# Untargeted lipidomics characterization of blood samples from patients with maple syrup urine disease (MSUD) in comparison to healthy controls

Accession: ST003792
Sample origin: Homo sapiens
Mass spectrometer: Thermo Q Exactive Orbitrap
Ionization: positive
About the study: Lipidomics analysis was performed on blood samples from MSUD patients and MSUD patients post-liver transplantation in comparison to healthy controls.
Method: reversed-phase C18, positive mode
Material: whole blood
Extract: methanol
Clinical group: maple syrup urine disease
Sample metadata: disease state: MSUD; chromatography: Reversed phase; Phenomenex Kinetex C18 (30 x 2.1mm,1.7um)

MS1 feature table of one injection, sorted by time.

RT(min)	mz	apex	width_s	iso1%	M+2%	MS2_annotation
1.47	284.3308	3.0e5	8	24	-
1.50	522.3551	6.5e6	5	28	5
1.50	402.3574	3.7e5	5	24	-
1.50	658.5092	3.2e5	14	37	-
1.50	544.3369	2.8e5	5	29	-
1.52	452.3731	7.7e5	4	30	-	C27H50NO4+
1.52	614.4831	4.0e5	14	32	7
1.52	372.3468	2.9e5	5	-	-
1.54	480.3082	3.3e6	7	26	4	LPE 18:1, C23H46NO7P [M+H]+
1.54	409.3309	4.8e5	4	-	-	C25H45O4+
1.54	570.4570	3.6e5	20	35	7	C29H64NO9+
1.54	652.3814	2.2e5	7	-	-
1.56	482.3604	1.2e6	4	-	-	C24H53NO6P+
1.56	480.3440	5.5e5	5	-	-
1.56	530.3239	4.8e5	7	28	9	LPE 22:4, C27H48NO7P [M+H]+
1.58	510.3554	9.2e5	7	28	5
1.58	526.4309	4.0e5	25	32	7
1.61	482.4047	4.0e5	25	30	4	C25H56NO7+
1.63	438.2978	2.5e6	5	23	-	LPE O-16:1, C21H44NO6P [M+H]+
1.63	508.3762	8.2e5	4	28	-
1.63	650.4388	5.7e5	5	35	8
1.63	438.3786	3.6e5	27	25	31	C23H52NO6+
1.65	394.3525	2.2e5	31	23	-	C21H48NO5+
1.67	330.3365	9.9e5	5	22	-	C20H44NO2+
1.69	428.3732	7.5e6	5	28	-
1.69	464.3134	1.2e6	5	26	-
1.69	589.3267	4.6e5	4	38	-
1.69	618.3783	3.7e5	5	-	-
1.69	548.3003	2.8e5	4	-	-
1.69	531.2737	2.4e5	4	-	-
1.74	454.3884	1.2e6	4	-	-	C27H52NO4+
1.76	524.3704	4.4e7	5	29	6
1.76	546.3522	8.0e6	5	29	-	LPC 18:0, C26H54NO7P [M+Na]+
1.76	562.3262	2.5e6	5	29	-
1.80	482.3239	5.4e6	5	26	5
1.80	550.3864	2.7e5	6	-	-	LPC 20:1, C28H56NO7P [M+H]+
1.82	430.3889	4.6e5	7	29	-
1.82	400.3782	4.4e5	4	25	-
1.84	695.3574	5.9e6	4	36	33
1.84	710.3933	8.4e5	4	-	-
1.87	654.3310	1.9e7	4	37	-
1.87	637.3045	5.7e6	4	-	-
1.87	724.4089	5.0e6	4	44	-
1.87	738.4246	2.3e6	4	-	-
1.87	256.2633	6.4e5	25	18	-
1.87	385.3785	2.7e5	8	22	-
1.93	466.3292	2.9e6	5	-	-	C23H48NO6P [M+H]+
1.95	369.3839	5.6e5	7	24	-
1.95	830.5530	2.4e5	11	-	-
1.98	770.5981	2.4e5	8	45	13
2.00	358.3678	3.3e6	5	24	-	C22H48NO2+
2.02	682.5460	3.0e5	8	41	-
2.02	726.5721	2.8e5	8	41	-
2.06	363.2527	5.1e5	9	23	-
2.06	638.5199	3.7e5	8	40	9
2.09	790.5586	2.3e6	7	48	12	C42H81NO10P+
2.09	812.5409	4.4e5	5	45	-	C42H80NNaO10P+
2.09	594.4935	3.7e5	8	38	7
2.11	550.4676	3.5e5	8	39	-
2.11	844.5323	2.2e5	16	50	-
2.13	284.2947	7.0e5	11	22	-
2.13	816.5734	3.1e5	9	51	-
2.13	506.4414	2.9e5	8	33	-
2.15	401.3412	3.1e6	4	30	-	C27H45O2+
2.15	367.3358	3.6e5	4	-	-
2.15	788.5424	3.6e5	8	50	-
2.15	310.3102	3.2e5	5	-	-
2.17	814.5577	2.3e5	12	51	-
2.19	956.5246	2.5e5	5	47	23
2.22	336.3256	3.7e5	4	-	-
2.22	149.0231	2.8e5	7	-	-
2.26	391.2836	2.2e7	6	27	-
2.26	478.3885	5.4e6	6	32	6
2.26	449.3368	2.4e6	8	29	4
2.26	413.2656	2.2e6	6	27	3
2.26	492.4041	1.4e6	6	32	7
2.26	149.0232	1.4e6	5	8	-
2.26	429.2396	1.4e6	6	26	6
2.26	153.1385	1.2e6	73	-	-	C9H17N2+
2.26	209.0806	1.2e6	6	12	-
2.26	464.3728	1.1e6	6	32	6	C28H50NO4+
2.26	191.0700	1.1e6	6	13	-
2.26	279.1587	8.7e5	6	19	-
2.26	450.3572	5.0e5	6	28	-
2.26	167.0337	4.8e5	6	-	-
2.26	803.5414	4.2e5	5	49	15
2.26	436.3415	4.2e5	6	23	-
2.26	476.3729	2.5e5	6	29	-
2.26	251.1275	2.4e5	6	-	-	C14H19O4+
2.28	818.5887	9.6e5	6	51	14
2.28	783.5725	4.4e5	6	51	-
2.28	217.1045	3.2e5	74	-	-
2.28	843.6565	3.2e5	6	51	13
2.28	301.2368	2.9e5	6	17	-	C17H33O4+
2.28	800.5418	2.8e5	13	45	28
2.30	371.3150	1.3e7	6	24	3	Di(2-ethylhexyl) adipate, C22H42O4 [M+H]+
2.30	388.3416	2.7e6	6	24	3
2.30	393.2972	1.7e6	5	25	-
2.30	772.5470	1.5e6	9	46	-
2.30	458.4197	1.5e6	6	29	4
